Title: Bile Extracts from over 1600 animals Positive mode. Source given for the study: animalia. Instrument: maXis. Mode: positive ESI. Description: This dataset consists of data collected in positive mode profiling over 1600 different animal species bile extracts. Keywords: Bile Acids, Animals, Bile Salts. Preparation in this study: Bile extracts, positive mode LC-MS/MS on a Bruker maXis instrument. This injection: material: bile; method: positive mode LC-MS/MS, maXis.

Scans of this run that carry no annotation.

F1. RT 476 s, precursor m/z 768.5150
146.9813 <13>;
184.0727 <80>;
185.0787 <3>;
441.2130 <3>;
455.2227 <3>;
547.4783 <3>;
585.2718 <2>;
585.4485 <100>;
586.4501 <43>;
587.3602 <3>;
587.4578 <31>;
588.4708 <6>;
709.3188 <4>;
709.4405 <59>;
710.4425 <19>;
711.4527 <22>;
712.4517 <6>;
768.5105 <16>

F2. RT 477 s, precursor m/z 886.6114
184.0726 <100>;
185.0783 <10>;
701.4752 <8>;
701.5166 <8>;
702.4871 <6>;
703.4044 <7>;
703.5497 <59>;
704.5560 <32>;
705.4808 <7>;
705.5430 <8>;
825.5093 <11>;
826.5170 <6>;
827.5402 <40>;
828.5229 <21>;
829.4763 <6>;
829.5488 <9>;
884.5786 <6>;
886.6177 <41>

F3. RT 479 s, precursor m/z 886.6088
146.9825 <4>;
184.0735 <50>;
701.5086 <18>;
702.5214 <8>;
703.3268 <4>;
703.5390 <100>;
704.5451 <49>;
705.5444 <19>;
706.5485 <4>;
825.4961 <13>;
826.5174 <7>;
827.5366 <80>;
828.5372 <42>;
829.4250 <4>;
829.5283 <19>;
830.5333 <7>;
884.5920 <9>;
886.6146 <74>

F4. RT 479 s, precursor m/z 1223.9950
423.3209 <100>;
424.3239 <29>;
425.3279 <4>;
441.3313 <27>;
442.3351 <8>;
464.3484 <2>;
823.6558 <8>;
824.6607 <5>

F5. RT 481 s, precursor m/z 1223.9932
423.3207 <100>;
424.3241 <29>;
425.3275 <4>;
441.3313 <29>;
442.3355 <9>;
464.3471 <3>;
823.6555 <6>;
824.6609 <4>

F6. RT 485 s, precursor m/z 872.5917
146.9801 <7>;
184.0728 <100>;
185.0746 <9>;
655.4750 <4>;
687.3760 <4>;
687.5193 <40>;
688.5190 <16>;
689.5324 <62>;
690.5374 <28>;
691.4626 <4>;
691.5361 <8>;
811.5016 <24>;
812.5117 <15>;
813.5187 <58>;
814.5107 <21>;
815.5111 <9>;
870.5760 <15>;
872.5939 <32>

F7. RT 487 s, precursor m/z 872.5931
146.9821 <12>;
184.0737 <100>;
185.0781 <5>;
687.5077 <40>;
688.5112 <16>;
689.5301 <65>;
690.5331 <22>;
691.4747 <8>;
691.5405 <15>;
811.4948 <31>;
812.4822 <11>;
812.5330 <8>;
813.5290 <49>;
814.5251 <17>;
815.4659 <6>;
815.5442 <6>;
870.5720 <12>;
872.5995 <25>

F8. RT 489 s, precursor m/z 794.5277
146.9825 <16>;
184.0729 <100>;
185.0762 <11>;
186.0770 <4>;
611.4625 <78>;
612.4677 <29>;
613.4756 <33>;
614.4799 <8>;
615.4918 <9>;
735.4565 <29>;
736.4591 <16>;
737.4714 <18>;
738.4794 <6>;
739.4837 <5>;
792.5663 <2>;
794.5226 <12>

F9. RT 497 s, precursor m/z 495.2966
104.0995 <5>;
147.1209 <5>;
158.9632 <6>;
175.0701 <4>;
184.0707 <40>;
184.8886 <4>;
185.0676 <7>;
186.0785 <4>;
243.1455 <4>;
345.2314 <6>;
401.3129 <6>;
478.3251 <6>;
493.3673 <11>;
495.2970 <100>

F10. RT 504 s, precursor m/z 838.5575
146.9806 <21>;
184.0743 <100>;
413.2691 <8>;
544.2733 <9>;
652.5977 <8>;
655.4922 <60>;
656.4853 <21>;
657.4921 <16>;
658.5059 <8>;
776.5907 <6>;
777.5798 <5>;
779.4817 <44>;
780.4911 <17>;
781.4973 <17>;
782.5233 <6>;
835.6631 <6>;
836.6113 <5>;
838.5552 <21>

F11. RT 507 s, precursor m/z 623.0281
184.0696 <15>;
289.9429 <13>;
331.9565 <16>;
351.9634 <10>;
353.9566 <9>;
393.9751 <25>;
413.9726 <22>;
415.9709 <14>;
455.9886 <14>;
475.9937 <24>;
477.9856 <39>;
478.9853 <11>;
539.9274 <9>;
540.0085 <89>;
541.0167 <16>;
558.0176 <27>;
621.4322 <51>;
623.0347 <100>

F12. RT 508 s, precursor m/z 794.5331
146.9814 <22>;
184.0727 <100>;
185.0764 <11>;
575.5093 <4>;
611.4622 <35>;
612.4666 <15>;
613.4774 <56>;
614.4254 <5>;
614.4811 <17>;
615.4941 <85>;
616.4957 <12>;
735.4562 <29>;
736.4488 <12>;
737.4738 <34>;
738.4785 <11>;
739.4885 <57>;
740.4798 <7>;
794.5323 <12>

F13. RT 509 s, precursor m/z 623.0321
184.0742 <16>;
287.9488 <10>;
289.9374 <10>;
331.9537 <12>;
393.9696 <25>;
413.9510 <12>;
413.9796 <20>;
414.9473 <9>;
415.9780 <13>;
455.9844 <16>;
457.9781 <16>;
475.9959 <30>;
477.9897 <25>;
540.0089 <100>;
558.0230 <27>;
621.4143 <19>;
621.4760 <15>;
623.0285 <89>

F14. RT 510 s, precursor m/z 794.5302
146.9792 <21>;
184.0726 <100>;
185.0754 <12>;
575.5005 <3>;
611.4583 <35>;
612.4602 <12>;
613.3641 <5>;
613.4778 <65>;
614.4852 <22>;
615.4930 <67>;
616.4997 <11>;
735.4589 <20>;
736.4592 <9>;
737.4690 <41>;
738.4856 <13>;
739.4874 <51>;
740.4904 <6>;
794.5276 <9>

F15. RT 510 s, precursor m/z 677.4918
184.0727 <16>;
200.9514 <9>;
209.1150 <7>;
221.1137 <3>;
235.1274 <4>;
265.1455 <3>;
295.1534 <11>;
313.2658 <5>;
365.2278 <13>;
366.2353 <3>;
367.2300 <3>;
421.2595 <3>;
507.3739 <3>;
577.4082 <10>;
674.4963 <6>;
675.4385 <5>;
675.5007 <8>;
677.4925 <100>

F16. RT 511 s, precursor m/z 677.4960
184.0763 <14>;
200.9511 <13>;
209.1108 <7>;
226.9537 <4>;
295.0896 <4>;
295.1500 <20>;
336.9209 <5>;
365.2303 <17>;
366.2296 <7>;
421.2539 <11>;
507.3652 <8>;
577.4005 <9>;
578.4113 <4>;
674.4623 <5>;
674.5007 <5>;
675.4781 <9>;
675.5247 <11>;
677.4944 <100>

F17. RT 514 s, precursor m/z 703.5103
158.9641 <16>;
184.0726 <42>;
216.9216 <10>;
226.9535 <31>;
275.1226 <16>;
303.0142 <8>;
355.0662 <22>;
356.0833 <13>;
359.0414 <14>;
362.9312 <11>;
365.2329 <17>;
366.2382 <8>;
421.2589 <12>;
433.3074 <9>;
533.3774 <35>;
575.3656 <8>;
701.5014 <15>;
703.5065 <100>

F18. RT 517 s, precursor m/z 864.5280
146.9825 <9>;
184.0727 <100>;
613.4727 <31>;
614.4851 <13>;
615.4959 <19>;
616.4874 <8>;
736.4665 <5>;
737.4786 <34>;
738.4185 <8>;
738.4851 <19>;
739.4924 <30>;
740.4885 <13>;
794.5107 <5>;
796.5463 <31>;
797.4951 <8>;
797.5532 <13>;
798.5557 <32>;
799.5714 <7>

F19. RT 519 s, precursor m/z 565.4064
153.1264 <3>;
158.9660 <9>;
184.0722 <7>;
225.1104 <21>;
226.9500 <14>;
227.1164 <3>;
261.1504 <3>;
281.1279 <12>;
282.2776 <4>;
284.2930 <6>;
311.2941 <5>;
312.3084 <5>;
341.2868 <7>;
341.3087 <7>;
342.2997 <4>;
563.3852 <6>;
563.4254 <10>;
565.4063 <100>

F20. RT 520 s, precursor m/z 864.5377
146.9826 <15>;
184.0356 <5>;
184.0725 <100>;
185.0808 <7>;
613.4363 <15>;
613.4805 <38>;
614.4802 <16>;
615.4884 <19>;
737.4738 <62>;
738.3765 <5>;
738.4628 <17>;
739.4917 <24>;
740.4558 <5>;
740.4967 <12>;
796.5420 <48>;
797.5638 <26>;
798.5602 <29>;
799.5526 <12>

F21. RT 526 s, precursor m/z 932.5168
146.9815 <12>;
184.0751 <100>;
200.9570 <13>;
226.9506 <30>;
613.4816 <33>;
614.4670 <13>;
614.4999 <17>;
615.4842 <13>;
737.3991 <12>;
737.4701 <67>;
738.4890 <37>;
739.4808 <19>;
796.4861 <15>;
796.5468 <56>;
797.5532 <31>;
798.5641 <35>;
799.5543 <11>;
810.5862 <12>

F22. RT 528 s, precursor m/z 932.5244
146.9814 <14>;
184.0725 <100>;
216.9224 <8>;
226.9525 <12>;
613.4734 <30>;
614.4577 <8>;
614.4963 <11>;
615.4937 <11>;
616.4935 <7>;
737.4778 <32>;
738.4651 <26>;
739.4943 <18>;
740.4819 <9>;
796.5473 <40>;
797.5497 <15>;
798.5338 <16>;
810.5923 <8>;
851.6940 <7>

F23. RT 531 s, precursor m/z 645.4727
206.0655 <5>;
216.9136 <7>;
226.9404 <9>;
239.9470 <5>;
262.1082 <8>;
313.2730 <9>;
330.1733 <6>;
331.2028 <6>;
333.2124 <18>;
334.2110 <9>;
391.2380 <11>;
643.4543 <18>;
645.4691 <100>

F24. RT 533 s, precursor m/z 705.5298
158.9538 <5>;
184.0735 <44>;
195.0954 <5>;
200.9503 <20>;
207.1014 <5>;
226.9494 <34>;
294.9301 <7>;
333.2043 <4>;
365.2322 <11>;
366.2228 <12>;
421.2583 <10>;
484.8994 <4>;
535.3726 <6>;
581.2504 <4>;
605.4315 <13>;
703.4633 <5>;
703.5114 <9>;
705.5253 <100>

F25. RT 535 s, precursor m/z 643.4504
184.0728 <6>;
200.9507 <22>;
250.1682 <5>;
283.2444 <7>;
331.1856 <45>;
332.1993 <6>;
333.1210 <6>;
333.1745 <5>;
333.2024 <10>;
342.2458 <5>;
387.1283 <7>;
387.1861 <7>;
387.2256 <6>;
389.2354 <5>;
640.4410 <5>;
641.4797 <12>;
643.4518 <100>

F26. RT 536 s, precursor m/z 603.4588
200.9569 <6>;
209.1000 <5>;
249.1499 <5>;
285.2405 <4>;
291.1900 <14>;
292.1971 <4>;
313.2690 <4>;
319.2234 <16>;
347.2049 <7>;
348.2325 <4>;
349.1776 <4>;
349.2292 <16>;
350.2274 <4>;
375.2460 <5>;
601.4018 <4>;
601.4688 <10>;
601.5326 <10>;
603.4503 <100>

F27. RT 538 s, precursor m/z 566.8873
158.9321 <5>;
158.9638 <48>;
181.0802 <8>;
192.9382 <5>;
200.9482 <6>;
201.0816 <7>;
209.0871 <6>;
226.8888 <5>;
226.9490 <100>;
252.8323 <5>;
284.2948 <7>;
294.9374 <8>;
312.3092 <9>;
320.8600 <5>;
362.9394 <5>;
371.2143 <7>;
501.3387 <6>;
565.3096 <7>

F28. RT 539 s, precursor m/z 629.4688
158.9611 <5>;
195.0998 <7>;
200.9540 <6>;
209.1074 <4>;
218.9241 <5>;
291.1972 <14>;
293.2026 <6>;
319.2192 <21>;
321.2373 <4>;
335.2526 <6>;
347.2139 <4>;
348.2168 <4>;
349.2100 <10>;
375.2407 <4>;
560.2628 <5>;
627.3788 <4>;
627.4429 <4>;
629.4700 <100>

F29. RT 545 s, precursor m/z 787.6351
184.0728 <100>;
185.0762 <4>;
405.3099 <79>;
406.3123 <23>;
407.3192 <3>;
423.3204 <15>;
424.3217 <6>;
446.3406 <3>

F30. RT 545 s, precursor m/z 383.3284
95.0812 <4>;
107.0480 <5>;
107.0793 <4>;
135.1149 <4>;
145.1025 <5>;
149.1326 <5>;
157.1099 <4>;
159.1079 <7>;
161.0942 <7>;
163.1462 <7>;
171.1163 <6>;
175.1161 <9>;
185.1313 <3>;
247.2435 <13>;
248.2399 <4>;
285.2513 <4>;
365.3268 <6>;
383.3251 <100>

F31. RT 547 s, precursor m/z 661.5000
196.1542 <6>;
226.9488 <10>;
252.8750 <6>;
270.9713 <6>;
281.1402 <9>;
320.8685 <11>;
321.8493 <5>;
339.1832 <6>;
349.1933 <5>;
349.2310 <15>;
350.2002 <8>;
350.2338 <8>;
405.2480 <9>;
411.2488 <5>;
507.3548 <9>;
595.4355 <5>;
659.5205 <18>;
661.4971 <100>

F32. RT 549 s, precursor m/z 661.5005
134.9999 <4>;
200.9501 <12>;
218.9849 <7>;
252.8789 <4>;
281.1339 <7>;
321.2186 <7>;
321.2401 <8>;
339.1949 <6>;
349.2372 <22>;
350.1951 <5>;
351.2404 <4>;
352.2498 <6>;
377.2581 <4>;
405.2505 <6>;
547.3733 <4>;
659.3861 <7>;
659.5173 <100>;
661.5045 <90>

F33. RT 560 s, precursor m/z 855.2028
107.0893 <2>;
135.0031 <3>;
158.9718 <3>;
167.0611 <2>;
184.0700 <6>;
200.9516 <3>;
216.9266 <3>;
226.9505 <5>;
294.9373 <2>;
299.0629 <2>;
310.9263 <2>;
356.0734 <2>;
378.9146 <2>;
380.9446 <3>;
796.4648 <2>;
852.5863 <2>;
853.5894 <2>;
855.2084 <100>

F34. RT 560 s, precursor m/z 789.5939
158.9597 <3>;
184.0727 <100>;
185.0732 <8>;
197.0734 <4>;
200.9571 <6>;
216.9218 <4>;
226.9233 <5>;
226.9517 <17>;
243.9433 <4>;
271.9835 <4>;
301.2033 <4>;
310.9359 <5>;
388.9082 <3>;
491.3181 <5>;
533.3399 <5>;
613.4891 <3>;
657.4957 <3>;
787.5720 <16>

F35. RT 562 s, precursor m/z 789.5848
134.9981 <3>;
158.9642 <3>;
184.0735 <100>;
185.0758 <12>;
200.9489 <7>;
216.9255 <4>;
226.9523 <6>;
244.9818 <6>;
270.9709 <3>;
320.2249 <3>;
336.9215 <3>;
531.3417 <5>;
533.3366 <4>;
560.5049 <3>;
657.5120 <4>;
786.5608 <3>;
787.5618 <25>;
789.5942 <8>

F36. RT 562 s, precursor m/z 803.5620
158.9693 <8>;
174.9552 <7>;
181.0848 <8>;
183.9993 <7>;
184.0736 <100>;
200.9545 <11>;
211.0900 <7>;
226.9493 <23>;
270.9830 <6>;
336.9276 <8>;
394.8812 <8>;
413.2270 <11>;
413.2619 <30>;
414.2628 <13>;
430.8933 <8>;
505.3242 <7>;
615.4824 <6>;
801.5927 <17>

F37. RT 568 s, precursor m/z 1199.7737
158.9769 <6>;
226.9460 <18>;
398.0613 <4>;
404.9049 <4>;
422.8768 <4>;
430.9133 <8>;
486.9041 <4>;
513.4574 <4>;
566.9167 <4>;
657.5160 <7>;
723.4504 <4>;
726.4938 <4>;
727.4935 <4>;
796.5458 <9>;
860.5887 <4>;
1197.7239 <7>;
1199.7812 <100>

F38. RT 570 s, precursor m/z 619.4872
134.9983 <15>;
209.1196 <38>;
226.9510 <19>;
268.9822 <22>;
290.9136 <15>;
331.9525 <22>;
351.9568 <16>;
363.2425 <100>;
393.9720 <19>;
413.9791 <17>;
455.9895 <25>;
477.9764 <45>;
540.0081 <86>;
541.0090 <14>;
558.0142 <23>;
616.4677 <13>;
617.4580 <14>;
617.5082 <19>

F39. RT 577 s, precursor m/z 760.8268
158.9657 <17>;
184.0784 <24>;
200.9505 <12>;
216.9252 <42>;
218.9214 <11>;
226.9510 <100>;
227.9539 <8>;
287.9769 <8>;
336.9196 <9>;
352.8923 <18>;
354.8947 <9>;
362.9116 <13>;
367.2039 <6>;
430.9292 <7>;
667.4207 <6>;
757.5635 <9>;
758.5326 <7>;
758.5906 <9>

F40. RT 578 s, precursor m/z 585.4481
135.0018 <4>;
148.9778 <4>;
158.9666 <15>;
189.0576 <4>;
200.9583 <8>;
216.9047 <6>;
216.9280 <5>;
226.9440 <10>;
243.9448 <11>;
244.9701 <6>;
278.9122 <4>;
314.8538 <4>;
319.0591 <5>;
331.2217 <14>;
333.1314 <4>;
529.3881 <4>;
530.3832 <5>;
585.4415 <100>

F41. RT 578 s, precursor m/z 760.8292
158.9638 <9>;
164.9225 <6>;
184.0737 <20>;
200.9543 <13>;
216.9223 <31>;
218.9229 <15>;
226.9524 <100>;
227.9629 <5>;
294.9394 <7>;
319.2230 <4>;
336.9055 <5>;
352.8703 <10>;
352.8965 <13>;
352.9310 <5>;
354.9048 <5>;
362.9212 <5>;
430.9117 <5>;
757.5783 <6>

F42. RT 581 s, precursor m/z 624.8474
148.9366 <5>;
158.9639 <15>;
200.9437 <6>;
216.9225 <33>;
218.9203 <9>;
226.9497 <31>;
294.9430 <5>;
311.2811 <7>;
340.3618 <9>;
455.9770 <8>;
475.9904 <6>;
540.0053 <21>;
541.0182 <6>;
621.8896 <8>;
621.9153 <9>;
622.0280 <100>;
622.9698 <8>;
623.0292 <21>

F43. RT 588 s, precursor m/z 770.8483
158.9611 <13>;
184.0734 <65>;
185.0811 <8>;
194.9981 <8>;
200.9441 <7>;
216.9209 <7>;
226.9492 <100>;
227.9462 <4>;
268.9591 <4>;
270.9688 <6>;
287.9660 <4>;
294.9384 <16>;
362.9251 <16>;
439.8675 <4>;
498.8899 <4>;
508.7444 <4>

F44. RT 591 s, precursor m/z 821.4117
99.0467 <3>;
158.9615 <8>;
184.0713 <7>;
200.9378 <4>;
216.9196 <7>;
226.9508 <19>;
227.9544 <3>;
310.9333 <5>;
352.9092 <3>;
430.9035 <3>;
639.4908 <3>;
641.5328 <3>;
685.3045 <8>;
685.4353 <100>;
686.4404 <48>;
687.4440 <13>;
726.4739 <4>;
765.4921 <5>

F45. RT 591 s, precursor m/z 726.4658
685.4323 <100>;
686.4354 <45>;
687.4410 <11>

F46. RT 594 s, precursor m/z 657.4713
135.0041 <16>;
158.9637 <10>;
200.9513 <7>;
215.0614 <5>;
216.9255 <15>;
218.9121 <5>;
226.9504 <17>;
236.9299 <6>;
588.4247 <12>;
588.5342 <98>;
588.6953 <7>;
589.3776 <8>;
589.4769 <100>;
590.4862 <35>;
591.4497 <9>;
591.4900 <9>;
657.4752 <7>

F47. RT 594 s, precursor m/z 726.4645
588.5306 <6>;
589.4752 <3>;
589.5070 <2>;
589.5322 <2>;
685.4367 <100>;
686.4399 <47>;
687.4434 <10>

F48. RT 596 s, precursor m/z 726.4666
588.5281 <10>;
589.4714 <4>;
589.5381 <3>;
685.4339 <100>;
686.4376 <48>;
687.3536 <2>;
687.4366 <10>

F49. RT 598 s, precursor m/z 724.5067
226.9473 <5>;
588.5232 <12>;
589.4766 <5>;
589.5305 <3>;
685.4360 <100>;
686.4337 <32>;
687.3522 <2>;
687.3870 <4>;
687.4348 <6>

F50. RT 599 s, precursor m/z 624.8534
135.0031 <4>;
158.9606 <7>;
200.9492 <4>;
216.9264 <14>;
218.9198 <5>;
226.9492 <25>;
264.2763 <6>;
311.2930 <4>;
351.9775 <3>;
373.9654 <4>;
393.9732 <6>;
413.9809 <7>;
540.0092 <17>;
541.0090 <5>;
558.0184 <8>;
559.0242 <4>;
622.0267 <100>;
623.0298 <16>

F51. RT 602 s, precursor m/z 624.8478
158.9629 <21>;
200.9481 <7>;
216.9215 <27>;
217.9227 <5>;
226.9500 <18>;
247.9369 <5>;
311.2938 <4>;
393.9611 <6>;
455.9846 <5>;
475.9984 <6>;
477.9901 <6>;
479.0002 <4>;
539.9976 <13>;
558.0061 <7>;
621.9371 <9>;
622.0321 <100>;
622.9148 <5>;
623.0347 <17>

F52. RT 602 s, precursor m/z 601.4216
95.0742 <9>;
135.0042 <17>;
137.1335 <6>;
158.9556 <11>;
159.1173 <6>;
190.9057 <11>;
200.9516 <42>;
203.1867 <8>;
226.9554 <25>;
233.0251 <8>;
233.0776 <100>;
233.2323 <6>;
234.0813 <9>;
244.9835 <6>;
270.9794 <6>;
369.3484 <12>;
599.5472 <8>;
601.4269 <6>

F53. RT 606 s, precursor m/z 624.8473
134.9998 <3>;
158.9677 <13>;
200.9503 <14>;
216.9191 <26>;
218.9116 <6>;
226.9508 <18>;
329.9583 <3>;
338.0395 <4>;
351.9550 <5>;
393.9460 <3>;
455.9836 <6>;
477.9838 <7>;
539.9539 <7>;
540.0018 <17>;
558.0186 <7>;
560.0340 <3>;
622.0310 <100>;
623.0253 <20>

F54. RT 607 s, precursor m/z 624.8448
158.9621 <17>;
200.9477 <10>;
216.9227 <16>;
218.9243 <8>;
226.9503 <29>;
264.2660 <6>;
285.9216 <5>;
340.3437 <5>;
393.9644 <6>;
415.9622 <5>;
455.9836 <5>;
457.9698 <4>;
475.9873 <6>;
477.9892 <9>;
539.9998 <14>;
557.9886 <5>;
622.0307 <100>;
623.0211 <19>

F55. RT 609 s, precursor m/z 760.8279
134.9983 <13>;
158.9665 <17>;
184.0699 <39>;
185.0726 <9>;
200.9538 <16>;
211.0985 <11>;
216.9181 <57>;
218.9198 <20>;
226.9508 <100>;
270.9839 <10>;
284.9042 <7>;
352.8957 <26>;
354.8819 <12>;
362.9317 <7>;
420.8768 <14>;
503.3162 <8>;
691.5015 <6>;
757.6047 <7>

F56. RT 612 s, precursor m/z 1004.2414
158.9681 <17>;
216.9154 <15>;
226.9160 <10>;
226.9505 <53>;
270.9715 <12>;
294.9135 <11>;
336.9159 <8>;
362.9297 <18>;
430.8665 <8>;
430.9078 <13>;
460.8575 <8>;
498.8968 <9>;
528.8372 <8>;
798.4971 <12>;
799.4716 <13>;
800.4986 <10>;
801.4623 <11>;
1004.2541 <100>

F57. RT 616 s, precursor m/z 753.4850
106.9577 <2>;
158.9660 <6>;
164.9889 <3>;
216.9341 <3>;
226.9526 <8>;
301.1252 <3>;
383.1990 <3>;
413.2583 <5>;
617.3535 <3>;
617.5110 <100>;
618.4301 <8>;
618.5092 <39>;
619.4439 <3>;
619.5125 <13>;
685.4708 <2>;
709.3694 <5>;
711.3754 <3>;
751.5676 <2>

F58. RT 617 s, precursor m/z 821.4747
146.9797 <5>;
158.0948 <5>;
158.9116 <5>;
158.9643 <100>;
226.8986 <5>;
226.9527 <80>;
433.9486 <5>;
542.2647 <9>;
617.4387 <7>;
617.5046 <26>;
618.3881 <5>;
618.4641 <12>;
618.5074 <12>;
618.5831 <5>;
626.7930 <5>;
641.5206 <10>;
685.4363 <8>;
763.5305 <6>

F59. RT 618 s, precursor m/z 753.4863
135.0059 <3>;
158.9576 <5>;
216.9223 <5>;
226.9472 <7>;
301.2212 <4>;
371.2001 <3>;
410.9148 <3>;
413.2592 <5>;
430.9218 <4>;
617.3834 <7>;
617.5131 <100>;
617.9728 <3>;
618.4244 <8>;
618.5163 <43>;
619.3884 <3>;
619.4740 <5>;
619.5230 <11>;
685.4396 <3>

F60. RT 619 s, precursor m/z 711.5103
158.9673 <9>;
175.1470 <4>;
200.9507 <8>;
251.1046 <4>;
270.9742 <6>;
304.9917 <5>;
311.2853 <4>;
327.2270 <7>;
440.8505 <4>;
447.8993 <5>;
643.3880 <7>;
643.5236 <100>;
644.3967 <8>;
644.4892 <19>;
644.5330 <47>;
645.5310 <15>;
646.5161 <6>;
646.5640 <6>
